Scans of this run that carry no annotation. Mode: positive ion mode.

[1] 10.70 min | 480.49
- >50%: 480.55
- 15-50%: 441.29
- <15%: 45.13,184.89,228.27,256.30,270.31,276.92,289.15,341.75,359.61,416.11,420.86,466.36,470.79,478.17,478.78,480.46

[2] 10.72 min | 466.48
- >50%: 466.54
- <15%: 96.80,149.03,197.12,214.26,226.95,242.29,256.36,291.89,313.93,334.91,344.64,440.94,463.27,463.79,466.10,466.66,466.83

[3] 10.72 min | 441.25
- >50%: 441.30
- <15%: 158.97,186.91,254.67,284.89,310.79,315.16,398.88,406.21,423.87,439.21,439.28,439.49

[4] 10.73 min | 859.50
- >50%: 441.30
- 15-50%: 442.30
- <15%: 125.52,162.93,226.95,299.07,301.17,430.93,443.30,514.90,539.18,551.37,553.39,655.46,671.36,680.62,857.12,859.57

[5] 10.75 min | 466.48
- >50%: 466.53
- <15%: 159.45,187.87,212.24,221.53,226.95,230.65,233.50,242.29,246.92,287.72,295.93,296.86,308.20,352.82,402.92,464.80,466.43

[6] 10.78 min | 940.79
- >50%: 522.60,523.60
- 15-50%: 226.95,362.93,466.54,524.60
- <15%: 164.92,184.77,206.94,265.98,297.33,326.81,394.39,599.22,659.82,803.82,862.58,897.32

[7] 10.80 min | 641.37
- >50%: 226.95,637.43,638.42,641.44
- 15-50%: 142.94,155.01,158.97,223.09,230.04,242.93,475.80,488.75,570.37,572.85,625.33,639.33,639.43,641.01

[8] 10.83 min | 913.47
- >50%: 494.56
- 15-50%: 495.57,913.59
- <15%: 200.95,216.93,226.80,226.95,298.92,308.23,382.21,407.27,419.24,496.20,498.93,572.30,579.86,638.42,909.64

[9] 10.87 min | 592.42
- >50%: 592.49
- 15-50%: 164.92,589.40
- <15%: 80.58,142.94,210.93,252.88,261.67,305.14,320.87,334.24,456.84,555.30,574.45,575.47,589.43,589.51,592.36

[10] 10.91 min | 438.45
- >50%: 438.50
- 15-50%: 362.62,371.17
- <15%: 150.05,153.65,159.70,215.10,270.31,308.88,315.15,372.18,376.27,376.78,377.60,382.66,423.45,436.37,438.30

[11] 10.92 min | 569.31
- >50%: 569.38
- 15-50%: 142.94,226.95,362.93,430.91,525.30
- <15%: 158.96,160.99,227.96,294.94,295.94,498.91,505.15,526.31,527.30,566.62,567.35,567.62

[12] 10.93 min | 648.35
- >50%: 648.42
- 15-50%: 226.95,394.21
- <15%: 100.53,125.11,158.96,162.90,208.07,235.14,277.18,319.26,334.87,418.21,604.48,615.54,644.50,645.49,648.52

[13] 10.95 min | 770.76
- >50%: 226.95
- 15-50%: 158.97,430.92,498.90,566.89,636.42
- <15%: 226.66,232.90,355.29,441.30,456.23,589.49,632.48,633.37,634.87,637.43,644.42,723.62

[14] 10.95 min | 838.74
- >50%: 226.95
- 15-50%: 158.96,227.96,566.88,634.88,636.43,702.86,704.41,835.56,838.54
- <15%: 106.95,108.43,123.43,202.89,391.15,430.91,761.89,770.86

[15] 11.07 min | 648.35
- >50%: 648.43
- <15%: 226.96,235.13,310.22,320.86,362.93,378.18,379.93,394.20,418.20,430.91,436.22,437.21,446.90,509.46,645.49,646.41,646.53

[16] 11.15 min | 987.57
- >50%: 441.30,442.31,569.38,570.39
- 15-50%: 226.95,443.31,571.40,648.42,984.77
- <15%: 458.25,498.89,508.58,646.40,650.44,806.31,914.60,983.74,985.70

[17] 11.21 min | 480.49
- >50%: 441.30,480.55
- 15-50%: 442.30
- <15%: 215.98,229.24,242.28,256.26,258.30,267.15,290.04,361.70,371.32,393.56,412.81,435.93,440.60,443.29,478.52

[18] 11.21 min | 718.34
- >50%: 648.42,650.44,651.44,718.43
- 15-50%: 647.42,649.42,652.44,716.40,716.81
- <15%: 125.94,174.94,353.90,384.25,419.18,490.34,573.15,651.29,715.53

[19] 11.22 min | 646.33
- >50%: 394.20,396.21,438.23,646.41
- 15-50%: 142.94,164.93,182.89,209.12,358.23,382.22,436.21,580.49,611.46,613.87,635.80,644.49,644.53,646.52

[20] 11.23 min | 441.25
- >50%: 441.30
- 15-50%: 438.50,439.51
- <15%: 226.95,232.80,249.19,264.62,296.23,299.88,303.08,306.90,315.15,316.15,371.16,387.28,438.27,438.79,439.35

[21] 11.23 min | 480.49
- >50%: 441.30,480.55
- <15%: 179.10,225.04,228.23,254.22,256.31,257.28,270.32,284.34,435.20,442.30,478.29,478.34,478.53,480.21,480.34,480.40

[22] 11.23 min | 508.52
- >50%: 508.58
- 15-50%: 442.30
- <15%: 109.21,134.11,158.96,169.29,184.83,226.95,256.30,256.33,284.30,284.33,379.07,441.30,475.31,491.38,506.33,508.42

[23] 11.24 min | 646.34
- >50%: 646.41
- 15-50%: 159.98,252.88,307.58,324.13,356.22,382.19,395.20,396.22,410.78,418.20,438.23,526.35,614.39,643.51,643.57,644.38,644.46

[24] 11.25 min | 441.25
- >50%: 441.30
- 15-50%: 438.50,439.51
- <15%: 146.12,170.97,186.57,189.68,214.26,238.90,340.20,343.26,401.15,406.52,415.51,438.28,439.23,439.31,441.50

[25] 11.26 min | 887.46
- >50%: 887.56
- 15-50%: 515.24,531.24,549.25,575.27,591.26,592.26,608.26,609.27,650.44,718.44,869.56
- <15%: 362.93,466.52,559.23,828.55,883.69,885.61

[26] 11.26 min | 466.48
- >50%: 466.53
- <15%: 111.11,135.37,214.25,218.13,260.50,288.36,296.31,320.78,351.22,365.62,390.95,443.56,463.27,464.28,466.32,466.46,466.71

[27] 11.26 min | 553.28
- >50%: 497.28
- 15-50%: 498.28,550.63,551.37,551.63
- <15%: 70.86,142.95,226.95,263.25,278.25,352.92,479.23,498.37,499.28,508.55,550.41,552.90,553.62

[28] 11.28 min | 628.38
- >50%: 628.46
- 15-50%: 294.25,374.23,529.47,608.43
- <15%: 184.97,250.26,276.23,315.32,318.24,326.88,356.23,571.42,610.45,624.66,626.44,626.51,626.61

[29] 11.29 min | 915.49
- >50%: 915.60
- <15%: 116.20,158.97,226.95,362.93,400.22,494.57,495.57,514.90,515.32,539.24,622.50,639.25,641.30,783.47,809.15,911.57,913.74

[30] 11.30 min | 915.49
- >50%: 915.60
- <15%: 158.97,226.95,430.91,441.30,494.57,495.57,496.58,515.32,516.31,633.27,650.42,911.55,911.70,912.58,913.58,913.71,915.40

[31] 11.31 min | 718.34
- >50%: 650.44,651.45,718.43
- 15-50%: 648.43,649.42
- <15%: 177.09,226.95,242.85,382.20,395.72,452.35,491.01,593.12,647.40,650.53,651.52,652.44,716.41

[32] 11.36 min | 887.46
- >50%: 887.20
- 15-50%: 591.02,608.01,609.02
- <15%: 226.86,459.03,515.04,531.02,532.02,549.03,559.02,560.01,575.03,592.02,607.01,650.18,718.13,827.21

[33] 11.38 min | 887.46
- >50%: 887.39
- 15-50%: 531.14,549.14,559.12,591.14,592.15,609.15
- <15%: 532.13,560.12,576.16,607.16,608.13,610.15,718.28,827.39,829.38,869.38,885.40

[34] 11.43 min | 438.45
- >50%: 438.41
- <15%: 137.70,156.10,172.70,198.60,214.20,256.46,271.27,284.24,340.69,344.28,346.14,365.78,371.09,409.91,436.11,438.19,438.29

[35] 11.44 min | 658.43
- >50%: 142.91,658.38
- 15-50%: 95.54,107.06,114.41,144.90,154.06,236.08,256.22,349.16,367.18,394.11,429.25,489.26,524.71,593.27,593.39,655.35

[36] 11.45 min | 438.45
- >50%: 438.42
- <15%: 120.97,214.20,242.23,315.10,321.81,371.09,372.08,389.09,392.33,399.13,402.76,410.34,420.52,422.91,438.10,438.15,438.25

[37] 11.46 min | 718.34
- >50%: 650.31,718.28
- 15-50%: 648.29,650.39,651.31,652.31,718.66
- <15%: 169.95,214.00,226.90,309.00,430.83,443.27,466.44,649.29,650.16,715.43,716.26

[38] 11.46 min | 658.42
- >50%: 394.12,592.36,658.37
- 15-50%: 133.04,172.95,184.85,251.08,295.92,385.17,436.13,437.14,524.72,597.30,614.43,626.75,655.28,656.36,658.27

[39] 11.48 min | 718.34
- >50%: 650.44,718.43
- 15-50%: 651.44
- <15%: 226.95,309.26,362.93,378.90,447.91,641.50,648.42,649.43,650.52,650.56,652.44,657.59,715.57,716.41,716.64

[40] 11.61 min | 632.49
- >50%: 632.56
- 15-50%: 226.95,362.93,430.92
- <15%: 48.82,158.97,184.90,208.14,233.18,272.19,303.21,351.23,398.23,593.39,630.47,630.53,632.43,632.50

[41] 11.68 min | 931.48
- >50%: 931.59
- 15-50%: 593.28,607.26,653.30
- <15%: 226.95,503.24,565.24,566.24,594.28,595.28,606.25,608.25,654.30,798.42,799.54,885.54,928.74,929.72

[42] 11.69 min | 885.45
- >50%: 885.55
- 15-50%: 591.26
- <15%: 338.36,465.42,474.23,575.27,576.27,607.29,608.25,610.26,650.44,747.42,748.72,826.51,881.68,883.34,885.46,885.69

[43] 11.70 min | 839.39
- >50%: 226.95,839.49
- 15-50%: 498.90,566.89,636.42,837.47
- <15%: 146.12,242.92,261.01,269.97,294.94,430.91,509.20,638.42,702.86,705.47,835.66,836.60

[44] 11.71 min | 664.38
- >50%: 662.44,664.45
- 15-50%: 661.43
- <15%: 158.97,226.95,294.94,362.93,430.92,436.21,438.22,510.57,569.38,598.48,634.87,660.43,662.51,662.75,664.53

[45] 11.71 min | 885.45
- >50%: 885.55
- <15%: 226.95,259.60,531.22,546.25,547.27,549.25,559.23,575.28,591.26,601.45,607.28,609.26,618.39,825.51,881.68,882.64,883.57

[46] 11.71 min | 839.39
- >50%: 226.95,839.49
- 15-50%: 158.97,430.91,566.88,634.87,636.43,637.41,704.41,704.87,837.48
- <15%: 362.93,373.13,379.20,430.99,509.21,837.57,839.78

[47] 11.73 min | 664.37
- >50%: 664.45
- 15-50%: 661.43,662.44
- <15%: 158.96,226.95,362.93,394.20,396.22,407.22,408.21,418.20,430.91,438.22,439.23,510.56,620.43,660.41,664.54

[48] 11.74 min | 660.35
- >50%: 660.42
- 15-50%: 142.94,394.20
- <15%: 252.88,359.25,375.32,377.18,395.22,419.20,430.20,437.24,493.25,593.38,602.06,621.44,643.43,658.51,660.61

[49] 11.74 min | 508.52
- >50%: 508.58
- <15%: 133.09,158.96,196.36,230.12,245.64,256.30,270.32,284.30,299.33,370.46,441.30,468.51,505.33,506.53,506.58,508.87,508.92

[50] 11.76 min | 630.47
- >50%: 630.54
- 15-50%: 362.93,430.92,628.47
- <15%: 142.94,215.18,219.14,226.95,262.19,268.21,272.92,290.29,346.28,351.22,375.32,406.27,628.56,630.24

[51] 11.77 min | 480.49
- >50%: 480.55
- 15-50%: 254.28,441.30
- <15%: 136.27,177.12,199.04,199.54,231.24,243.29,244.93,258.28,269.31,279.14,431.29,432.13,442.30,445.14,478.84

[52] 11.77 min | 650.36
- >50%: 650.44
- 15-50%: 586.48,648.43
- <15%: 108.08,144.95,226.95,268.30,269.31,352.80,356.27,396.21,442.28,570.86,611.49,612.93,620.42,647.45,648.55

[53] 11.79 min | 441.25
- >50%: 441.30
- 15-50%: 438.50,439.51
- <15%: 130.04,144.54,146.12,181.17,224.11,227.61,242.29,255.16,282.34,285.96,318.33,324.11,371.15,372.17,439.39

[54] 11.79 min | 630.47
- >50%: 630.54
- 15-50%: 226.95,628.47
- <15%: 108.08,148.25,158.97,209.11,249.12,295.23,347.25,348.26,362.92,375.26,379.18,430.91,431.92,565.35,630.42

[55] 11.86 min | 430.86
- >50%: 226.95
- 15-50%: 158.97
- <15%: 90.97,158.99,199.56,208.60,227.95,311.30,319.16,331.21,362.92,407.86,410.33,428.23,428.32,429.32,431.22

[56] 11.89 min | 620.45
- >50%: 620.53
- <15%: 618.41,620.43

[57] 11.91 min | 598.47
- >50%: 598.54
- 15-50%: 158.96,226.95,324.29,362.93,430.91,552.50,580.53,598.45
- <15%: 160.10,261.23,294.94,296.26,534.49,562.53,564.51,582.46,596.63

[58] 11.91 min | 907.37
- >50%: 226.95,839.49
- 15-50%: 494.56,509.21,837.49,840.50,903.57,904.58,907.49
- <15%: 430.92,575.27,621.52,632.42,770.85,841.51,903.77,904.54,905.69

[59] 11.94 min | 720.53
- >50%: 720.61
- 15-50%: 718.43,718.60,720.48
- <15%: 226.95,284.30,430.91,447.90,586.48,648.44,650.44,651.43,702.59,716.57,717.46,717.65,718.50,718.82

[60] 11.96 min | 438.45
- >50%: 438.50
- <15%: 185.90,281.54,295.72,316.26,323.84,329.03,339.11,355.33,369.00,370.03,371.17,396.96,434.31,438.24,438.29,438.38,438.70

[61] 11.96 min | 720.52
- >50%: 720.62
- <15%: 104.25,146.12,226.95,282.33,292.96,361.08,449.15,495.57,515.89,578.38,582.78,717.46,718.60,718.80,720.43,720.49,720.81

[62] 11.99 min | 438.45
- >50%: 438.50
- <15%: 106.15,160.02,178.76,218.93,242.28,286.32,291.05,315.16,346.97,355.35,369.01,399.24,430.72,436.92,438.57

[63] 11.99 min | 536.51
- >50%: 536.58
- 15-50%: 284.29
- <15%: 132.99,142.94,199.10,216.92,249.80,262.86,263.12,268.30,282.29,298.91,426.29,438.50,494.53,496.38,534.37,536.67

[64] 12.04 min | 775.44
- >50%: 775.53
- 15-50%: 519.29
- <15%: 121.10,243.08,313.27,435.22,494.57,497.31,498.31,520.29,522.60,617.42,637.41,642.42,703.59,710.54,743.42,773.61

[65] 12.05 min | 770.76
- >50%: 226.95,430.91,497.31
- 15-50%: 45.48,158.97,335.26,444.32,475.32,498.30,498.91,519.30,520.30,566.89,568.88,637.42,639.68,767.67,770.60

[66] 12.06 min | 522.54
- >50%: 522.60
- <15%: 184.89,205.04,217.08,250.95,251.34,270.32,271.32,272.33,358.16,363.36,405.25,486.63,489.30,519.43,520.46,520.59,522.76

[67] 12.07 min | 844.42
- >50%: 775.53,776.54
- 15-50%: 497.31,840.50,841.50
- <15%: 226.95,270.18,395.19,519.29,637.41,642.40,643.44,645.46,775.39,777.53,798.51,841.70,842.49

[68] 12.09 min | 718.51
- >50%: 718.59
- 15-50%: 718.81
- <15%: 144.94,158.97,267.60,373.31,417.81,497.28,537.48,586.48,623.56,632.41,646.39,650.86,676.46,715.36,715.60,716.80

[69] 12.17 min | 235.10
- >50%: 235.13
- <15%: 68.56,70.72,133.06,152.08,189.73,233.19,235.09

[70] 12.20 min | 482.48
- >50%: 480.55,482.53
- 15-50%: 254.28,441.30
- <15%: 66.84,105.08,226.96,255.29,263.65,297.34,320.15,357.38,373.18,464.52,480.29,480.35,482.48,482.75

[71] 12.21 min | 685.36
- >50%: 685.44
- <15%: 226.96,297.32,362.92,498.91,520.35,618.40,618.53,620.43,621.42,650.44,675.46,677.44,682.62,682.71,685.16,685.24,685.60

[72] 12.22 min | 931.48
- >50%: 565.24,653.30,931.59
- 15-50%: 503.25,521.26,566.25,566.29,593.28,594.28,606.25,607.26,608.26,654.30,885.55,886.55
- <15%: 504.25,595.29,799.56

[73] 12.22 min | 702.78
- >50%: 430.91
- 15-50%: 158.97,226.95,362.93,566.90,632.44,637.41,638.40,663.46,702.41
- <15%: 379.18,494.56,495.28,632.53,633.43,634.55,635.53,699.59

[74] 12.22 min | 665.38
- >50%: 662.44,663.45,665.46
- 15-50%: 158.96,226.95,283.26,362.93,418.20,439.20,492.56,495.27,496.27,498.89,510.56,663.54
- <15%: 118.97,312.30,397.22

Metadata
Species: Cyanobacteria
Acquired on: maXis
Preparation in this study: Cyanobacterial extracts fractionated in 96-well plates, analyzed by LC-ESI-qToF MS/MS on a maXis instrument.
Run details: method: LC-ESI-qToF MS/MS, maXis
Project: Cyanobacteria
